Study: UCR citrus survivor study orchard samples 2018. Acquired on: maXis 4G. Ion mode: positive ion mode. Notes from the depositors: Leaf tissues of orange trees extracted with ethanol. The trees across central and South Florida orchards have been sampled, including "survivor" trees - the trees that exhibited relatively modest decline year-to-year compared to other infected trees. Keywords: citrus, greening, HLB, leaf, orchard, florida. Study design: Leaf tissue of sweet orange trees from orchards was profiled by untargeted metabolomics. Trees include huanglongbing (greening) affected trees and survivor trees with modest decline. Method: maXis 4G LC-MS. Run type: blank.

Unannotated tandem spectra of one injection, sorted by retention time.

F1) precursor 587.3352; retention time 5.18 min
idx	M/Z	I
1	81.0330	158
2	125.0554	201
3	229.0854	215
4	243.1696	317
5	257.0686	155
6	259.1774	91
7	265.0826	161
8	266.0693	165
9	275.0750	79
10	281.0736	67
11	285.0438	110
12	303.0538	83
13	327.1629	73
14	328.1653	67
15	345.2403	999
16	346.2441	274
17	349.1393	316
18	371.1042	197
19	372.1117	156
20	375.0668	71
21	380.1097	86
22	477.1436	65

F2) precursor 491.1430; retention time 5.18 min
idx	M/Z	I
1	229.0878	63
2	251.0667	122
3	259.0995	47
4	260.0994	64
5	265.0839	999
6	266.0908	129
7	267.1000	134
8	269.0826	43
9	386.1189	64

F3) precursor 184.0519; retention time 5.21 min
idx	M/Z	I
1	97.9718	200
2	106.0230	139
3	125.0325	143
4	134.0239	178
5	138.0288	153
6	141.9580	243
7	143.0235	168
8	152.0297	603
9	152.0645	200
10	156.0646	150
11	156.1391	214
12	159.9713	253
13	161.0349	507
14	161.0553	153
15	169.0228	161
16	169.9955	185
17	170.0422	999
18	172.0289	136
19	173.0447	189
20	175.0389	139
21	179.0481	246
22	182.0555	153

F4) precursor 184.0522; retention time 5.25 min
idx	M/Z	I
1	89.9415	135
2	115.0630	123
3	123.0793	238
4	133.0197	161
5	141.9583	522
6	142.9614	131
7	143.9974	184
8	152.0338	200
9	154.0883	123
10	156.1348	123
11	157.1416	173
12	159.9705	350
13	161.0350	930
14	163.1124	161
15	167.0419	123
16	169.0312	138
17	170.0413	999
18	171.0429	146
19	172.0348	142
20	179.0453	307
21	179.9908	123
22	182.0511	196

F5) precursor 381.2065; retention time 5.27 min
idx	M/Z	I
1	143.0231	88
2	159.0283	76
3	165.0672	88
4	200.9513	86
5	233.1863	93
6	242.0590	78
7	249.0647	92
8	261.9896	99
9	266.0728	78
10	266.7786	84
11	267.0307	112
12	268.0589	103
13	270.1212	76
14	275.0741	103
15	279.0899	72
16	285.0504	109
17	313.1455	431
18	314.1423	183
19	349.0779	92
20	362.0627	74
21	362.1107	93
22	371.1064	999

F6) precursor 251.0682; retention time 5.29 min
idx	M/Z	I
1	113.0588	55
2	169.0256	39
3	181.0389	64
4	183.0143	58
5	195.0636	62
6	196.0751	41
7	203.0502	50
8	205.0850	66
9	205.9153	36
10	212.9339	32
11	217.1255	68
12	222.0710	62
13	251.0695	999

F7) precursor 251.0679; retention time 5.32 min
idx	M/Z	I
1	82.9434	128
2	110.0594	70
3	113.0574	60
4	116.0018	115
5	120.0456	128
6	123.0802	86
7	134.0630	65
8	152.1647	86
9	161.0335	60
10	163.0672	86
11	175.1132	117
12	178.0597	70
13	194.0853	68
14	195.0642	83
15	206.0250	63
16	208.0179	102
17	218.0059	60
18	229.0786	102
19	251.0666	999

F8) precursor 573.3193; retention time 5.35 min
idx	M/Z	I
1	81.0310	340
2	125.0559	192
3	143.0239	52
4	147.1181	106
5	163.1464	77
6	167.0150	71
7	183.0630	55
8	183.1048	62
9	229.0840	69
10	243.1716	641
11	244.1742	63
12	251.0743	71
13	261.1803	147
14	282.0043	63
15	301.0562	54
16	318.7788	51
17	331.0432	101
18	345.2426	999
19	346.2443	494
20	349.0538	67
21	349.1393	660
22	549.1047	88

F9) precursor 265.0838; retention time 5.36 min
idx	M/Z	I
1	132.0452	57
2	134.0598	30
3	142.0242	46
4	152.0270	113
5	156.9086	63
6	159.0329	51
7	161.0295	46
8	194.9483	34
9	201.0496	40
10	205.0881	57
11	218.0703	89
12	219.0735	47
13	228.0714	30
14	229.0849	77
15	239.0331	59
16	241.1008	34
17	247.0501	38
18	249.0609	32
19	257.0669	38
20	261.0717	50
21	263.1701	50
22	265.0853	999

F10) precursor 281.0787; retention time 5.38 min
idx	M/Z	I
1	109.0992	124
2	110.1045	128
3	115.0754	87
4	137.0932	124
5	148.1239	121
6	149.1322	138
7	181.9913	135
8	185.0563	104
9	187.0853	118
10	212.0722	87
11	213.0519	64
12	229.0963	114
13	236.0692	124
14	247.0043	124
15	256.9772	81
16	257.0481	128
17	267.0312	145
18	275.0786	87
19	279.1268	124
20	281.0828	999

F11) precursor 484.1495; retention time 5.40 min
idx	M/Z	I
1	139.0724	102
2	187.0394	102
3	217.0894	121
4	227.0684	201
5	229.0521	412
6	229.0883	166
7	230.0877	112
8	243.1040	145
9	243.8346	102
10	251.0650	179
11	252.0650	233
12	253.0762	123
13	255.0687	118
14	257.0627	110
15	259.0967	999
16	260.1014	142
17	267.0313	236
18	267.0759	112
19	270.0886	187
20	369.1037	238
21	371.0907	249
22	482.2035	139

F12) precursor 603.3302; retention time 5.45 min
idx	M/Z	I
1	81.0315	495
2	99.9879	85
3	125.0564	187
4	163.1457	83
5	183.0936	89
6	243.1687	412
7	244.1846	60
8	280.1361	158
9	281.0780	124
10	282.0884	62
11	285.0338	68
12	299.0922	98
13	331.0506	63
14	345.2407	999
15	346.2436	266
16	349.1394	403
17	350.1399	90
18	377.1234	118
19	378.1096	101
20	395.1155	98
21	491.1557	71
22	507.4949	60

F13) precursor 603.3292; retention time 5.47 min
idx	M/Z	I
1	81.0301	338
2	125.0570	252
3	143.0743	79
4	189.0389	49
5	200.9490	54
6	243.1723	574
7	244.1756	111
8	253.0571	49
9	259.2426	61
10	278.8900	76
11	281.0742	213
12	327.1586	77
13	345.2404	999
14	346.2429	220
15	347.2490	55
16	349.0961	70
17	349.1429	542
18	377.1048	63
19	380.1932	50
20	386.1142	297
21	395.1127	74
22	491.1462	127

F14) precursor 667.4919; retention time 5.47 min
idx	M/Z	I
1	81.0319	200
2	107.0840	92
3	123.0391	71
4	125.0581	102
5	203.1711	51
6	229.0916	75
7	243.1690	270
8	244.1747	82
9	257.0606	64
10	289.0683	50
11	324.9309	54
12	327.0601	51
13	345.2416	999
14	346.2409	226
15	349.1452	223
16	425.0589	59
17	435.1212	79
18	507.5559	59
19	520.1400	50
20	535.5094	55
21	561.7792	52
22	628.1937	63

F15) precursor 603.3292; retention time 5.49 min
idx	M/Z	I
1	81.0306	126
2	125.0557	125
3	126.0605	194
4	213.0584	69
5	229.0867	98
6	243.1703	347
7	244.1742	102
8	273.0818	74
9	281.0771	209
10	345.2405	999
11	346.2462	182
12	347.2435	71
13	349.1403	448
14	350.1459	55
15	370.1146	57
16	378.9785	55
17	386.1125	225
18	485.9533	55
19	491.1390	146
20	492.1467	64
21	557.8443	59
22	566.5610	55

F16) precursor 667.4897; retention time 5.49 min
idx	M/Z	I
1	81.0741	61
2	109.0997	76
3	125.0565	174
4	167.0829	59
5	243.1729	231
6	285.0416	64
7	304.0580	56
8	336.8463	59
9	345.2408	999
10	346.2445	183
11	347.2624	82
12	348.2507	75
13	349.1390	236
14	362.0539	56
15	429.1103	81
16	435.1251	56
17	437.0906	61
18	441.1179	52
19	449.6880	84
20	462.0078	52
21	555.1785	61
22	561.5812	56

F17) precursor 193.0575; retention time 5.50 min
idx	M/Z	I
1	120.0042	130
2	122.0182	123
3	124.0346	137
4	132.0105	126
5	134.0229	281
6	135.0508	133
7	138.0679	195
8	143.0229	242
9	146.9579	159
10	149.0751	148
11	152.0308	610
12	157.0278	148
13	160.0157	159
14	161.0364	999
15	164.0446	133
16	170.0118	162
17	170.0405	909
18	176.0762	137
19	179.0459	538
20	180.0804	130
21	184.0508	299
22	193.0594	379

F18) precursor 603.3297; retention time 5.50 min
idx	M/Z	I
1	81.0302	280
2	125.0566	223
3	183.0982	111
4	229.0859	112
5	243.1728	289
6	244.1745	98
7	248.0537	50
8	265.0757	52
9	277.1779	73
10	281.0806	126
11	345.2399	999
12	346.2418	301
13	348.0418	56
14	349.1436	475
15	361.2186	74
16	372.1904	50
17	385.8206	52
18	386.0942	67
19	423.0112	45
20	487.1725	45
21	491.1528	107
22	493.1436	73

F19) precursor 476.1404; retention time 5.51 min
idx	M/Z	I
1	229.0891	180
2	245.1200	63
3	251.0678	999
4	252.0700	88
5	269.0781	247
6	371.1087	98

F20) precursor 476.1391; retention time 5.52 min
idx	M/Z	I
1	229.0854	264
2	245.1210	63
3	251.0697	999
4	252.0703	76
5	266.0708	62
6	269.0775	389
7	270.0824	54
8	275.0749	46
9	371.1048	103
10	380.1094	41

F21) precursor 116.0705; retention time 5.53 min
idx	M/Z	I
1	89.0474	70
2	116.0717	999

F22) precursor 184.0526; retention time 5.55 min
idx	M/Z	I
1	95.0503	89
2	103.9778	95
3	113.9627	98
4	123.0409	89
5	126.0446	98
6	126.9667	112
7	134.0214	360
8	137.9757	80
9	138.0408	106
10	140.0462	130
11	152.0312	999
12	155.9776	98
13	160.0351	89
14	161.0376	497
15	163.1094	100
16	169.8467	118
17	170.0423	689
18	171.0049	136
19	172.0119	77
20	179.0013	112
21	179.0526	165
22	182.0575	189

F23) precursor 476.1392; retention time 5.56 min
idx	M/Z	I
1	229.0854	146
2	230.0843	42
3	245.1160	58
4	246.1204	45
5	251.0681	999
6	252.0697	59
7	266.0707	66
8	269.0795	181
9	371.1011	147

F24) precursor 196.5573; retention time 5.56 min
idx	M/Z	I
1	115.0297	95
2	124.0348	198
3	127.9994	65
4	128.0583	76
5	134.0199	208
6	142.0486	89
7	143.0253	278
8	152.0316	358
9	155.0482	84
10	155.0842	73
11	157.0345	66
12	157.0663	109
13	159.0301	62
14	161.0360	726
15	170.0414	999
16	171.0503	69
17	173.0531	108
18	179.0462	255
19	182.0536	69
20	183.0566	71
21	185.0558	79
22	193.0548	238

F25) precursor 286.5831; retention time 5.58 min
idx	M/Z	I
1	76.0904	142
2	151.1152	130
3	152.0281	157
4	155.0829	256
5	170.0436	138
6	176.9802	130
7	185.0605	138
8	187.0363	201
9	188.0439	130
10	209.0474	142
11	213.0477	142
12	214.0581	157
13	229.0844	472
14	245.0146	142
15	245.9685	165
16	248.0596	232
17	256.0053	145
18	266.0738	999
19	271.0194	134
20	272.0291	157
21	275.0728	830
22	276.0781	165

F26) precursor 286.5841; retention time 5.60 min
idx	M/Z	I
1	90.9762	70
2	155.0474	85
3	155.0836	104
4	171.0758	81
5	181.0864	70
6	193.1667	89
7	211.0822	68
8	226.0255	59
9	228.0332	74
10	229.0867	452
11	230.0857	59
12	234.0024	98
13	235.0588	117
14	245.0168	87
15	245.0844	106
16	249.0698	78
17	254.9942	76
18	257.0627	123
19	262.1494	83
20	266.0711	477
21	275.0760	999
22	283.0853	70

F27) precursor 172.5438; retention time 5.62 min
idx	M/Z	I
1	84.9587	169
2	88.9525	132
3	98.8647	260
4	106.9661	55
5	110.9788	150
6	117.0688	128
7	125.9858	173
8	131.9290	132
9	132.0045	999
10	138.0374	178
11	147.0547	59
12	148.0432	155
13	150.0163	228
14	152.0308	360
15	154.0767	96
16	161.0356	484
17	170.0406	516

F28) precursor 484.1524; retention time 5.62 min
idx	M/Z	I
1	117.0679	88
2	145.0649	88
3	189.0518	122
4	205.1017	88
5	217.0619	120
6	229.0573	155
7	243.1027	173
8	251.0633	104
9	252.0767	102
10	253.0747	98
11	256.0922	128
12	259.0951	999
13	260.0972	124
14	266.0840	200
15	273.0791	279
16	283.0966	126
17	285.0403	90
18	369.1053	310
19	372.1104	96
20	379.1243	294
21	380.8701	126
22	453.1314	90

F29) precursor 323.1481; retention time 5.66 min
idx	M/Z	I
1	159.0429	130
2	168.0603	158
3	169.0818	105
4	181.8557	146
5	211.0734	267
6	224.9386	121
7	228.0822	112
8	234.0141	164
9	239.0695	335
10	240.1093	136
11	241.0535	164
12	241.0847	230
13	243.0991	112
14	257.0638	118
15	261.0771	109
16	281.0817	999
17	282.0831	363
18	297.1127	338
19	300.1000	161
20	310.1025	239
21	321.1582	146
22	323.1499	704

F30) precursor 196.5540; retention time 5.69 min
idx	M/Z	I
1	120.0115	59
2	123.0088	62
3	124.0367	65
4	128.0628	98
5	133.0417	133
6	134.0189	195
7	143.0246	315
8	144.0240	104
9	147.0400	62
10	152.0325	576
11	152.1926	125
12	155.0917	66
13	158.0689	62
14	161.0347	867
15	165.0716	77
16	170.0422	999
17	170.2115	66
18	172.9818	65
19	173.0414	116
20	179.0458	245
21	182.0521	89
22	193.0562	156

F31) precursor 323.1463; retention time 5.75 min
idx	M/Z	I
1	121.1001	74
2	187.0414	106
3	190.0610	79
4	213.0496	77
5	225.0560	79
6	228.0341	81
7	229.0910	151
8	241.0486	119
9	267.1396	216
10	272.0691	74
11	275.0635	81
12	281.0436	90
13	281.0815	999
14	282.0836	79
15	285.1137	95
16	294.0734	101
17	297.1084	162
18	299.0910	272
19	300.0943	103
20	315.0717	77
21	321.1394	200
22	323.1487	695

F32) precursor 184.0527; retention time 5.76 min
idx	M/Z	I
1	83.9122	138
2	84.9608	191
3	97.9698	254
4	105.0150	135
5	110.0458	135
6	124.0341	153
7	141.9606	243
8	143.0241	292
9	152.0344	385
10	153.9656	146
11	159.9688	344
12	160.0403	142
13	161.0354	999
14	162.0186	165
15	170.0401	872
16	171.0423	153
17	172.9888	150
18	173.0354	153
19	178.0561	195
20	179.0495	370
21	180.0975	138
22	182.0530	936

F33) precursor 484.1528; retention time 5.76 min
idx	M/Z	I
1	114.0202	138
2	141.0216	145
3	169.0222	145
4	171.0769	141
5	211.0717	209
6	216.9508	141
7	221.1168	141
8	229.0871	308
9	239.1729	141
10	251.0521	183
11	251.0744	154
12	252.0759	235
13	255.0691	138
14	259.0987	999
15	266.0710	283
16	273.0739	157
17	275.0969	157
18	361.0490	145
19	369.1093	437
20	378.1094	209
21	379.1251	202
22	460.9949	154

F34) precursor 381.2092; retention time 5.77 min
idx	M/Z	I
1	147.1181	132
2	191.0729	112
3	195.0112	107
4	211.0108	101
5	213.0169	124
6	215.0775	107
7	243.0672	150
8	245.0161	109
9	248.0616	101
10	249.0843	121
11	257.0617	179
12	266.0688	317
13	271.0990	308
14	272.0941	101
15	275.0748	167
16	285.0456	202
17	297.1127	124
18	313.1454	999
19	371.1047	665
20	371.3087	124
21	379.2618	124
22	381.2084	121

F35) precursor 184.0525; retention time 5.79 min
idx	M/Z	I
1	84.9603	158
2	97.9670	117
3	114.9467	120
4	130.9628	95
5	134.0069	149
6	137.0987	92
7	137.9653	152
8	141.9605	133
9	143.0218	107
10	144.9936	149
11	152.0299	326
12	153.0756	95
13	156.1402	92
14	157.1399	107
15	160.0145	101
16	161.0361	740
17	167.1408	158
18	168.9966	104
19	170.0421	999
20	177.0444	111
21	179.0483	215
22	182.0521	411

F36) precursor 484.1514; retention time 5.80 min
idx	M/Z	I
1	123.0426	169
2	172.8069	104
3	213.0538	120
4	229.0876	238
5	238.1219	135
6	251.0681	202
7	252.0698	132
8	253.0790	149
9	253.0934	173
10	255.0758	140
11	259.0974	999
12	260.0942	185
13	273.0762	171
14	300.9282	140
15	369.0992	212
16	370.1013	116
17	371.0949	169
18	371.1180	132
19	378.0869	106
20	379.1238	123
21	381.1262	130
22	397.2201	108

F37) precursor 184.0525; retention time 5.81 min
idx	M/Z	I
1	91.0361	121
2	97.9681	175
3	106.0077	145
4	115.0294	178
5	116.0025	111
6	128.0627	101
7	131.0353	148
8	141.9579	252
9	143.0217	229
10	143.9967	114
11	152.0320	367
12	154.0760	239
13	155.0251	98
14	155.0638	155
15	156.1370	323
16	159.9687	188
17	161.0379	188
18	170.0384	999
19	173.0458	528
20	179.0468	175
21	182.0536	135
22	184.0512	141

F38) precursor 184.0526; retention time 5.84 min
idx	M/Z	I
1	97.9641	99
2	113.9593	244
3	116.0006	118
4	118.0302	102
5	125.0620	118
6	141.9585	223
7	142.0904	145
8	143.0255	269
9	143.9956	105
10	149.1303	93
11	152.0316	343
12	156.1381	155
13	159.9732	179
14	161.0360	999
15	161.0987	139
16	164.0429	105
17	168.0652	111
18	170.0401	374
19	177.0446	121
20	177.9569	102
21	179.0468	569
22	182.0540	260

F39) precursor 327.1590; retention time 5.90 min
idx	M/Z	I
1	183.0800	66
2	201.0907	28
3	203.0325	45
4	211.0774	44
5	211.1104	38
6	217.0479	46
7	226.0623	54
8	229.0520	41
9	230.0494	29
10	239.0703	233
11	240.0731	38
12	241.0501	84
13	253.0851	76
14	255.0662	78
15	259.0970	51
16	271.0974	189
17	281.1188	53
18	285.1120	139
19	286.1162	56
20	297.1119	220
21	312.1283	29
22	327.1616	999

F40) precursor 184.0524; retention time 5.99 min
idx	M/Z	I
1	83.9561	113
2	113.9626	74
3	116.0621	130
4	128.9530	89
5	129.0273	104
6	141.9604	403
7	142.0078	136
8	143.0247	122
9	143.0465	83
10	143.9994	77
11	152.0293	125
12	155.0802	127
13	159.0376	148
14	159.9749	380
15	161.0371	593
16	161.2105	151
17	166.1212	98
18	167.1438	104
19	170.0433	999
20	179.0490	154
21	180.0511	110
22	182.0509	163

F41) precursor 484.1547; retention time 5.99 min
idx	M/Z	I
1	99.9897	80
2	187.0431	146
3	189.0577	87
4	201.0559	89
5	203.0653	77
6	203.1800	73
7	213.0576	90
8	213.0895	78
9	223.1348	77
10	229.0853	197
11	243.1012	263
12	251.0660	87
13	252.0821	84
14	253.0801	122
15	259.0971	999
16	260.1010	70
17	332.9428	97
18	369.1105	141
19	370.1168	71
20	374.1270	77
21	388.1260	80
22	405.1270	151

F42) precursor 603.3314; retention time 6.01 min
idx	M/Z	I
1	81.0311	325
2	125.0568	271
3	163.1475	79
4	213.0479	58
5	229.0868	60
6	243.1717	422
7	244.1699	73
8	264.0716	59
9	271.1146	51
10	272.0689	69
11	281.0763	225
12	282.0793	79
13	304.0535	62
14	332.0520	51
15	345.2418	999
16	346.2471	200
17	349.1438	338
18	349.1995	53
19	350.1457	150
20	369.1069	70
21	386.1136	77
22	492.1534	58

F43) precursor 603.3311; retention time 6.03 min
idx	M/Z	I
1	81.0314	207
2	125.0580	201
3	126.0625	105
4	183.1039	94
5	229.0883	53
6	243.1721	242
7	257.1063	58
8	266.0667	62
9	281.0828	123
10	282.0937	56
11	335.0397	56
12	345.2408	999
13	346.2467	300
14	347.2322	87
15	349.1450	640
16	350.1462	81
17	371.1058	111
18	379.1289	52
19	386.1042	81
20	393.1426	58
21	407.0388	67
22	491.1360	103

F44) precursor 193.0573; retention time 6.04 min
idx	M/Z	I
1	117.0086	158
2	128.9522	139
3	134.0138	177
4	135.0407	220
5	143.0230	147
6	150.0093	193
7	152.0292	579
8	152.9116	162
9	161.0371	999
10	162.0410	177
11	167.0750	201
12	170.0431	536
13	172.0292	166
14	172.1306	212
15	179.0472	498
16	179.8232	216
17	181.1174	177
18	185.0553	139
19	185.0835	220
20	187.0044	143
21	191.0501	204
22	193.0543	266

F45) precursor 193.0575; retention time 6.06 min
idx	M/Z	I
1	88.9688	105
2	110.0064	118
3	111.0113	138
4	120.0248	118
5	133.0376	266
6	135.0430	158
7	142.0441	92
8	143.0246	223
9	146.0185	108
10	147.0432	99
11	151.9337	89
12	152.0300	565
13	152.9661	131
14	154.0649	99
15	156.0262	105
16	161.0313	312
17	169.9707	95
18	170.0405	999
19	173.0457	118
20	179.0468	463
21	182.0513	131
22	185.0612	135

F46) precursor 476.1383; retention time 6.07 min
idx	M/Z	I
1	229.0856	202
2	245.1150	99
3	251.0679	999
4	252.0723	105
5	257.0680	68
6	266.0686	53
7	269.0789	237
8	270.0803	73
9	371.1018	138

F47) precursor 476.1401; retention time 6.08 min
idx	M/Z	I
1	229.0835	134
2	230.0861	45
3	251.0688	999
4	252.0735	73
5	266.0712	70
6	269.0779	230
7	362.0920	40
8	371.1106	58

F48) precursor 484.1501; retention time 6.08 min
idx	M/Z	I
1	93.0675	129
2	155.0876	174
3	189.0543	165
4	205.0557	143
5	211.0742	185
6	213.0533	160
7	229.0477	243
8	229.0807	238
9	230.0556	126
10	243.1035	165
11	252.0698	302
12	253.0692	341
13	259.0988	999
14	259.1673	140
15	264.0776	151
16	270.0817	260
17	282.0858	120
18	369.0052	120
19	370.1039	134
20	377.0587	120
21	380.1403	120
22	442.0302	123

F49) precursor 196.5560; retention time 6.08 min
idx	M/Z	I
1	89.9639	61
2	95.0484	52
3	114.0651	55
4	124.0386	55
5	128.0632	53
6	133.0995	52
7	134.0215	172
8	137.0981	73
9	143.0257	361
10	152.0311	622
11	153.0684	181
12	154.0832	52
13	156.0831	56
14	161.0368	952
15	161.1731	55
16	162.0301	56
17	170.0413	999
18	171.0437	69
19	172.0348	78
20	179.0453	288
21	182.0500	73
22	193.0710	61

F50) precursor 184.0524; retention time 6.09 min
idx	M/Z	I
1	80.9459	108
2	84.0456	73
3	97.9681	247
4	98.9703	122
5	113.9629	185
6	116.0105	129
7	124.0338	122
8	131.9646	87
9	134.0196	289
10	135.0182	94
11	141.9574	122
12	143.0248	139
13	152.0299	341
14	156.0390	63
15	159.9697	226
16	161.0352	999
17	162.0119	129
18	170.0414	926
19	172.0241	160
20	179.0446	111
21	182.0488	115
22	184.0514	111

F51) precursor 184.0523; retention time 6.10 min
idx	M/Z	I
1	97.9657	138
2	113.9665	115
3	128.0585	211
4	129.0679	138
5	134.0202	380
6	138.1022	131
7	139.0555	150
8	143.0245	135
9	143.1615	127
10	152.0327	269
11	156.1437	127
12	159.9723	165
13	160.9617	123
14	161.0345	999
15	161.9691	111
16	162.0092	119
17	165.0686	150
18	169.0222	234
19	169.0609	161
20	170.0414	680
21	179.0456	123
22	182.0543	254

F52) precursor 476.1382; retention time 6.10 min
idx	M/Z	I
1	229.0862	116
2	251.0679	999
3	252.0713	101
4	257.0680	45
5	266.0676	61
6	269.0800	168
7	371.1021	135

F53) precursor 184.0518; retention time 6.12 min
idx	M/Z	I
1	78.9988	130
2	82.9601	229
3	83.0811	234
4	97.9655	489
5	103.9362	198
6	116.0627	125
7	123.0074	151
8	123.0425	219
9	131.9709	208
10	141.9577	510
11	152.0314	161
12	155.0829	151
13	156.0905	135
14	159.0284	130
15	161.0096	135
16	161.0374	947
17	170.0397	770
18	178.0584	229
19	179.0467	999
20	179.0725	187
21	181.1184	140
22	182.0343	146

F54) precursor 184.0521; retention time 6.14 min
idx	M/Z	I
1	84.9582	131
2	85.0663	131
3	105.9603	104
4	113.9624	281
5	114.9668	131
6	123.0471	135
7	128.9484	116
8	137.9674	127
9	141.0742	154
10	141.9573	123
11	143.0293	293
12	152.0313	659
13	155.0321	147
14	155.0881	135
15	157.0637	251
16	159.0003	170
17	160.0254	131
18	161.0379	613
19	166.0693	143
20	170.0408	999
21	179.0435	127
22	182.0489	154

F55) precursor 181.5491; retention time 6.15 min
idx	M/Z	I
1	83.0882	139
2	113.0395	218
3	115.0061	158
4	121.0305	247
5	123.0511	54
6	123.0776	148
7	127.0399	158
8	133.0402	218
9	140.0107	163
10	141.9560	514
11	150.0243	178
12	159.0973	193
13	161.0343	440
14	164.0335	173
15	164.1034	129
16	168.0419	134
17	169.0510	158
18	176.9770	232
19	177.0432	999

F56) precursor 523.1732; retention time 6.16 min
idx	M/Z	I
1	123.1264	42
2	127.1042	41
3	133.0967	60
4	191.0429	53
5	248.0783	50
6	251.0768	51
7	261.1882	48
8	265.0844	999
9	266.0856	82
10	267.0967	208
11	268.0968	85
12	275.0721	78
13	280.1301	72
14	281.0795	386
15	282.0933	82
16	287.0719	47
17	299.0909	195
18	300.1037	48
19	321.0630	53
20	328.0739	46
21	408.1100	43
22	461.0445	51

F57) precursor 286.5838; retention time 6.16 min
idx	M/Z	I
1	101.0714	144
2	118.9267	97
3	129.0242	141
4	132.8828	94
5	152.0558	151
6	159.0398	216
7	171.1179	133
8	175.0431	108
9	189.0542	151
10	220.0658	148
11	225.9833	105
12	229.0854	480
13	230.0876	159
14	248.9721	115
15	249.0437	94
16	251.2035	144
17	257.0632	314
18	264.0284	133
19	265.1332	115
20	266.0702	945
21	274.0828	126
22	275.0761	999

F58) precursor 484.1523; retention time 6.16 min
idx	M/Z	I
1	121.0303	182
2	135.1140	127
3	195.0567	127
4	198.0335	111
5	213.0511	192
6	227.0681	105
7	229.0503	163
8	229.0842	258
9	243.1006	111
10	244.9326	100
11	252.0747	129
12	253.0732	314
13	255.0664	150
14	259.0957	999
15	265.1336	137
16	292.0333	105
17	370.1025	119
18	379.1212	179
19	380.1072	108
20	392.1442	113
21	415.0693	145
22	481.2349	103

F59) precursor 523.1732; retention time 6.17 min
idx	M/Z	I
1	133.1028	74
2	164.1552	82
3	203.1803	67
4	234.0920	59
5	237.0167	48
6	258.0665	53
7	265.0850	999
8	266.0867	191
9	266.7099	62
10	267.0991	213
11	275.0739	68
12	281.0779	544
13	282.0825	117
14	283.0943	63
15	295.1435	51
16	297.0959	56
17	299.0849	201
18	300.0834	60
19	371.0996	57
20	386.1223	48
21	388.0377	48
22	421.1482	60

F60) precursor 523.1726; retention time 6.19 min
idx	M/Z	I
1	226.9538	45
2	229.0883	56
3	230.0928	72
4	258.9398	56
5	265.0840	999
6	266.0850	157
7	267.0991	185
8	268.0056	52
9	281.0791	391
10	283.0969	82
11	299.0972	44
12	300.0904	64
13	305.0482	55
14	325.0231	60
15	337.2011	47
16	371.1103	55
17	387.1203	91
18	402.3936	48
19	405.1212	92
20	407.1212	55
21	411.1421	108
22	421.1401	55

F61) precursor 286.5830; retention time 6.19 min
idx	M/Z	I
1	109.1008	257
2	115.0449	130
3	128.1566	127
4	146.9739	123
5	147.0456	212
6	165.0672	110
7	167.8878	127
8	169.0925	127
9	171.0422	113
10	187.0405	127
11	225.1582	116
12	229.0883	517
13	230.0845	236
14	237.0072	127
15	245.0187	106
16	254.9305	103
17	262.0040	133
18	266.0705	979
19	267.0322	116
20	274.0357	168
21	275.0760	999
22	285.0430	349

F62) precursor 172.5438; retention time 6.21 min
idx	M/Z	I
1	88.0141	213
2	115.0088	140
3	129.9909	180
4	131.9359	108
5	132.0032	999
6	134.0237	104
7	139.0419	156
8	144.0046	156
9	146.0709	136
10	149.9432	108
11	150.0123	385
12	151.0205	221
13	157.1124	108
14	161.0141	76
15	161.0370	177
16	162.0285	108
17	169.0205	148
18	169.0504	285
19	170.0402	345

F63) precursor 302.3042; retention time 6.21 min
idx	M/Z	I
1	99.9878	128
2	153.0657	237
3	170.0480	131
4	176.0395	150
5	177.0330	139
6	189.0546	131
7	195.1011	157
8	197.0098	128
9	199.0417	208
10	201.0398	139
11	209.1186	131
12	213.0523	168
13	213.8034	179
14	241.0486	153
15	241.1469	175
16	259.0670	146
17	259.0989	248
18	263.7465	131
19	266.0585	135
20	281.0777	255
21	290.0847	558
22	302.3075	999
